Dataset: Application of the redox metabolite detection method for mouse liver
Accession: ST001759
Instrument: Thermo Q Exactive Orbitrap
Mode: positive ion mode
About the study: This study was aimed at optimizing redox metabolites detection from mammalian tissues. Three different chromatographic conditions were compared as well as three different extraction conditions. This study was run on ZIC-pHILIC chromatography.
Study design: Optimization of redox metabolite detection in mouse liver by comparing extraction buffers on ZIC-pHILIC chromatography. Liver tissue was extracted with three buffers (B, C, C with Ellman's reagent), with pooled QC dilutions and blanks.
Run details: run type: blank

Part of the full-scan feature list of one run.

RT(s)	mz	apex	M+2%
438	223.096	1.7e4	-
438	285.200	1.4e4	-
440	425.214	2.6e4	-
440	170.118	2.4e4	-
440	116.016	2.0e4	-
440	275.164	1.6e4	-
441	157.029	2.3e4	-
441	272.258	2.2e4	-
441	371.162	1.6e4	-
441	258.243	1.5e4	-
441	162.100	1.5e4	-
443	131.118	2.7e4	-
443	193.159	2.4e4	-
443	658.508	2.1e4	-
443	334.338	2.1e4	-
443	256.175	2.0e4	-
443	128.143	1.9e4	-
443	122.096	1.9e4	-
443	194.175	1.8e4	-
443	477.398	1.7e4	-
444	445.120	2.4e4	-
444	111.117	2.3e4	-
444	193.122	1.9e4	-
444	198.001	1.6e4	-
444	473.320	1.6e4	-
446	126.091	2.1e4	-
446	100.024	1.8e4	-
446	179.997	1.7e4	-
446	128.956	1.6e4	-
447	473.102	1.8e4	-
447	259.190	1.8e4	-
449	408.368	2.4e4	-
449	124.041	2.4e4	-
449	159.138	2.2e4	-
449	227.200	1.7e4	-
450	546.463	2.6e4	-
450	550.218	2.0e4	-
450	270.315	1.9e4	-
452	187.133	2.5e4	-
452	99.055	2.3e4	-
452	125.038	2.1e4	-
452	141.066	1.9e4	-
452	179.128	1.8e4	-
452	136.112	1.8e4	-
453	106.086	2.4e4	-
453	425.364	2.4e4	-
453	509.324	2.3e4	-
453	180.102	2.2e4	-
453	358.201	2.0e4	-
453	191.111	1.8e4	-
453	125.107	1.6e4	-
455	317.149	2.2e4	-
455	143.082	2.2e4	-
455	760.219	2.1e4	-
455	137.133	1.9e4	-
455	361.222	1.9e4	-
455	284.295	1.9e4	-
455	243.936	1.4e4	-
458	212.033	2.5e4	-
458	249.206	2.3e4	-
458	221.074	2.2e4	-
458	290.884	1.9e4	-
458	242.284	1.8e4	-
460	329.159	2.0e4	-
460	490.400	2.0e4	-
461	236.897	1.7e4	-
463	489.361	2.6e4	-
463	334.338	1.9e4	-
463	208.133	1.9e4	-
463	203.143	1.7e4	-
464	539.164	2.7e4	-
464	125.038	2.2e4	-
464	496.421	2.1e4	-
464	251.089	1.8e4	-
464	441.297	1.7e4	-
464	193.134	1.7e4	-
466	436.304	2.4e4	-
466	262.143	2.2e4	-
466	174.112	1.9e4	-
466	272.258	1.7e4	-
466	137.025	1.6e4	-
467	288.253	1.9e4	-
467	600.468	1.8e4	-
469	198.001	2.0e4	-
469	182.024	1.3e4	-
470	279.180	2.1e4	-
470	156.102	2.1e4	-
470	215.164	2.0e4	-
470	457.158	1.6e4	-
472	522.384	2.6e4	-
472	759.220	2.6e4	-
472	194.154	2.1e4	-
472	550.218	1.8e4	-
472	270.279	1.7e4	-
472	156.077	1.6e4	-
472	200.128	1.6e4	-
473	137.096	1.9e4	-
473	213.185	1.8e4	-
475	159.138	2.2e4	-
475	601.523	1.8e4	-
475	227.200	1.8e4	-
475	292.908	1.8e4	-
475	140.107	1.6e4	-
476	372.319	2.3e4	-
476	230.175	2.1e4	-
476	187.097	1.8e4	-
476	293.174	1.6e4	-
476	490.400	1.4e4	-
478	125.038	2.6e4	-
478	388.342	2.4e4	-
478	212.164	2.3e4	-
478	284.294	1.6e4	-
479	211.180	2.5e4	-
479	494.353	2.3e4	-
479	686.200	2.3e4	-
479	212.033	2.2e4	-
479	187.133	2.2e4	-
479	157.086	2.1e4	-
479	489.361	2.1e4	-
479	180.087	2.1e4	-
479	416.215	2.0e4	-
479	229.199	1.9e4	-
481	361.222	2.2e4	-
481	235.154	2.2e4	-
481	221.138	2.0e4	-
481	159.100	1.7e4	-
481	259.190	1.7e4	-
482	88.112	1.9e4	-
482	194.175	1.8e4	-
482	146.926	1.8e4	-
482	125.107	1.7e4	-
482	663.453	1.6e4	-
484	155.047	2.3e4	-
484	91.054	2.0e4	-
484	184.920	1.7e4	-
484	294.206	1.4e4	-
484	334.338	1.4e4	-
485	358.201	1.6e4	-
487	321.913	2.1e4	-
487	137.096	2.0e4	-
487	195.088	1.8e4	-
487	262.165	1.7e4	-
488	125.037	2.6e4	-
488	103.956	2.0e4	-
488	208.939	1.7e4	-
488	902.813	1.7e4	-
488	354.124	1.4e4	-
488	191.111	1.4e4	-
488	112.112	1.3e4	-
490	150.091	2.2e4	-
490	220.199	2.1e4	-
491	336.105	2.0e4	-
491	354.285	1.7e4	-
491	396.916	1.5e4	-
493	425.214	2.1e4	-
494	477.398	2.2e4	-
494	81.045	2.2e4	-
494	300.885	1.7e4	-
496	408.368	2.0e4	-
496	293.195	2.0e4	-
496	277.179	1.9e4	-
496	156.150	1.9e4	-
496	187.945	1.7e4	-
496	441.297	1.3e4	-
497	314.146	2.3e4	-
497	111.117	2.2e4	-
497	205.137	1.8e4	-
497	658.508	1.8e4	-
497	388.342	1.4e4	-
499	326.146	1.6e4	-
499	300.201	1.6e4	-
499	187.133	1.5e4	-
500	224.084	1.6e4	-
500	319.284	1.5e4	-
502	494.353	2.6e4	-
502	166.046	1.4e4	-
503	208.939	2.6e4	-
503	180.087	1.9e4	-
503	212.164	1.9e4	-
503	355.117	1.8e4	-
503	832.239	1.7e4	-
503	449.294	1.6e4	-
503	452.394	1.4e4	-
503	344.227	1.4e4	-
505	340.267	2.3e4	-
505	141.139	2.2e4	-
505	87.044	2.1e4	-
505	294.264	1.8e4	-
505	213.185	1.8e4	-
505	760.219	1.7e4	-
508	309.227	2.5e4	-
508	142.134	2.2e4	-
508	118.065	2.1e4	-
508	126.103	1.9e4	-
508	159.149	1.8e4	-
508	195.138	1.7e4	-
508	115.964	1.4e4	-
509	125.107	2.2e4	-
509	600.467	2.1e4	-
509	151.075	1.9e4	-
